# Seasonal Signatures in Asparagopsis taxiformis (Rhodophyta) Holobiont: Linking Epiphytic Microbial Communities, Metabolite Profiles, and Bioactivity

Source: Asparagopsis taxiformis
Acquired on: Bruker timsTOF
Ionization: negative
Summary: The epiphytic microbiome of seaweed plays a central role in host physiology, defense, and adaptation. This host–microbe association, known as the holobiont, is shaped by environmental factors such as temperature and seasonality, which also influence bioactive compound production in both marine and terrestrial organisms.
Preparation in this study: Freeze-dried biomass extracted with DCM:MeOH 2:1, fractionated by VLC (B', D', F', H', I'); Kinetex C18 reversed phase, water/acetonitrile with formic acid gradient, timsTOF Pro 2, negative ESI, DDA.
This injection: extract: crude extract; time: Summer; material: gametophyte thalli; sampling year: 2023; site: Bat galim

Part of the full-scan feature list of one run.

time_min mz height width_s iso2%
0.54 228.834 2.2e4 7 -
0.54 417.088 1.5e4 11 19
0.54 356.989 1.4e4 11 -
0.54 354.990 1.4e4 9 -
0.54 226.835 1.2e4 7 -
0.54 230.832 1.1e4 7 -
0.54 208.911 7.3e3 11 -
0.54 477.097 7.2e3 11 -
0.54 134.048 5.8e3 5 -
0.54 438.991 5.7e3 9 -
0.54 311.040 5.7e3 9 -
0.54 173.031 5.4e3 11 -
0.54 200.824 5.0e3 7 -
0.54 344.832 5.0e3 9 -
0.54 417.009 4.6e3 7 -
0.54 425.041 4.5e3 11 -
0.54 258.812 4.2e3 11 -
0.57 286.740 1.4e6 9 -
0.57 284.742 7.6e5 9 -
0.57 288.738 6.9e5 9 -
0.57 242.791 1.3e5 9 -
0.57 240.793 9.6e4 7 -
0.57 244.932 8.0e4 7 -
0.57 343.038 5.6e4 11 30
0.57 335.084 4.1e4 11 17
0.57 176.981 2.4e4 13 -
0.57 364.941 1.3e4 11 26
0.57 198.841 1.1e4 18 -
0.57 362.943 1.0e4 11 -
0.57 322.930 8.0e3 9 -
0.57 236.909 7.9e3 13 -
0.57 238.907 6.8e3 9 -
0.57 178.920 6.6e3 7 -
0.57 320.933 6.1e3 7 -
0.57 180.918 6.1e3 9 -
0.57 220.888 5.7e3 7 -
0.57 299.099 5.2e3 16 -
0.57 342.836 5.2e3 7 -
0.57 192.959 4.2e3 11 -
0.57 241.019 3.8e3 9 -
0.57 485.050 3.7e3 9 -
0.57 236.993 3.5e3 14 -
0.60 201.026 4.5e5 14 15
0.60 159.015 3.5e4 12 14
0.60 187.010 3.3e4 12 15
0.60 312.824 3.1e4 11 -
0.60 157.036 2.3e4 15 17
0.60 301.027 1.9e4 11 30
0.60 359.016 1.7e4 12 -
0.60 143.020 1.6e4 14 -
0.60 329.022 9.3e3 14 32
0.60 317.005 7.2e3 11 -
0.60 115.025 5.1e3 12 -
0.60 287.012 4.8e3 11 -
0.63 217.004 1.1e5 19 2
0.63 200.838 2.0e4 20 -
0.63 174.993 1.8e4 17 -
0.63 202.836 1.0e4 20 -
0.63 202.988 8.4e3 14 -
0.67 173.014 4.2e3 22 -
0.72 380.715 1.6e5 23 -
0.72 228.814 1.2e4 11 -
0.72 230.812 1.2e4 11 -
0.74 217.847 3.7e3 16 -
0.77 215.849 6.4e3 15 -
0.77 111.930 6.4e3 18 -
0.77 372.824 5.2e3 16 -
0.77 142.949 3.8e3 16 -
0.79 168.947 5.0e5 16 71
0.79 172.941 5.7e4 18 -
0.79 109.933 1.0e4 18 -
0.79 263.836 7.7e3 14 -
0.82 214.894 1.4e5 17 25
0.82 212.897 1.1e5 18 -
0.82 261.838 7.7e3 17 -
0.84 126.905 5.9e5 66 -
0.84 140.952 5.1e3 18 -
0.89 256.846 3.8e4 41 -
0.89 309.824 1.3e4 18 -
0.91 258.844 7.5e4 38 51
0.99 438.650 5.8e3 36 -
1.02 188.906 1.2e4 63 -
1.10 226.831 7.8e3 63 -
1.21 276.800 8.0e4 50 -
1.47 158.918 5.1e3 35 -
1.47 160.915 4.6e3 41 -
1.77 444.644 3.6e3 72 -
2.39 254.750 5.7e3 130 -
2.51 250.754 1.7e4 139 -
2.52 252.752 1.7e4 136 -
2.61 248.756 6.4e3 130 -
3.67 194.876 4.5e3 29 -
3.71 146.949 2.6e4 135 -
3.72 148.946 8.2e3 132 -
3.81 356.719 3.9e3 129 -
3.83 180.827 5.9e3 183 -
3.96 184.823 5.2e3 179 -
3.98 372.824 9.6e3 34 -
4.00 182.825 1.1e4 192 -
4.19 238.826 1.3e4 20 -
4.19 240.824 1.0e4 20 -
4.21 236.829 7.1e3 21 -
4.21 114.896 4.6e3 24 -
4.22 116.893 5.7e3 25 -
4.36 222.915 4.3e3 254 -
4.53 280.778 4.6e3 20 -
4.55 282.776 1.3e4 18 -
4.55 284.774 1.0e4 18 -
4.57 286.771 4.5e3 20 -
4.70 304.933 5.3e3 11 -
4.79 280.828 4.8e3 7 -
4.94 156.067 4.3e3 9 -
4.94 452.630 3.6e3 8 -
4.98 430.829 1.6e4 11 -
5.06 181.135 7.6e3 9 -
5.06 402.834 3.7e3 9 -
5.08 302.789 7.0e3 7 -
5.08 304.787 5.7e3 7 -
5.12 460.634 4.0e3 10 -
5.17 124.924 6.1e3 9 -
5.17 209.086 5.7e3 8 -
5.17 126.922 5.0e3 9 -
5.19 412.726 5.8e4 7 110
5.19 416.722 3.1e4 7 17
5.19 328.724 2.0e4 38 -
5.19 410.728 1.7e4 7 -
5.19 250.754 1.5e4 9 -
5.19 252.752 1.4e4 8 -
5.19 138.940 1.1e4 9 -
5.19 140.938 1.0e4 9 -
5.19 254.750 5.6e3 8 -
5.19 248.756 5.2e3 8 -
5.19 158.949 4.9e3 7 -
5.23 330.721 1.1e4 35 -
5.25 324.728 5.5e3 36 -
5.27 326.726 1.7e4 38 -
5.27 239.078 1.7e4 31 -
5.29 238.754 2.1e4 8 -
5.29 240.752 2.0e4 9 -
5.29 502.579 1.7e4 8 -
5.29 504.577 1.6e4 8 -
5.29 404.636 1.3e4 7 -
5.29 500.581 8.8e3 8 -
5.29 478.619 7.6e3 7 -
5.29 506.575 7.2e3 8 -
5.29 410.630 6.3e3 8 -
5.29 194.804 5.9e3 9 -
5.29 242.750 5.8e3 9 -
5.29 432.631 4.2e3 8 -
5.31 406.634 2.0e4 8 -
5.31 408.632 1.6e4 7 -
5.31 158.845 1.3e4 67 -
5.31 236.756 7.1e3 7 -
5.31 434.629 5.8e3 7 -
5.31 480.617 5.6e3 8 -
5.31 476.622 4.9e3 7 -
5.31 436.627 4.2e3 9 -
5.31 196.802 3.8e3 9 -
5.37 448.645 3.5e3 4 -
5.39 538.546 5.5e3 8 -
5.39 540.544 4.7e3 8 -
5.40 160.843 2.5e4 68 -
5.42 418.200 6.0e4 8 4
5.42 440.182 5.3e3 8 -
5.42 500.125 4.1e3 7 -
5.42 498.127 3.5e3 8 -
5.49 293.176 9.6e4 7 -
5.49 236.106 3.5e4 7 -
5.49 221.155 2.0e4 7 -
5.49 157.123 6.5e3 9 -
5.49 315.159 6.3e3 8 -
5.49 220.147 5.2e3 6 -
5.51 164.072 1.1e4 8 -
5.57 642.509 4.3e4 7 66
5.57 640.511 3.3e4 7 -
5.57 638.513 1.2e4 7 -
5.57 646.505 1.1e4 7 -
5.57 221.085 3.6e3 11 -
5.61 688.497 1.6e4 7 98
5.61 162.841 1.3e4 66 -
5.61 686.500 7.9e3 7 -
5.61 692.493 6.9e3 7 -
5.71 446.638 3.9e3 7 -
5.73 444.640 5.1e3 7 -
5.76 372.673 1.7e4 53 -
5.76 370.675 1.3e4 52 -
5.76 374.671 1.1e4 53 -
5.87 722.418 4.1e3 6 -
5.87 720.420 3.9e3 6 -
6.01 496.111 7.1e3 7 103
6.02 334.897 7.5e3 72 -
6.04 400.869 5.5e3 43 -
6.06 528.554 6.4e4 6 62
6.06 526.556 5.7e4 6 -
6.06 368.718 2.7e4 6 -
6.06 524.558 2.6e4 6 -
6.06 366.721 2.4e4 6 -
6.06 370.716 1.3e4 6 -
6.06 532.549 1.2e4 6 -
6.06 228.932 9.8e3 176 -
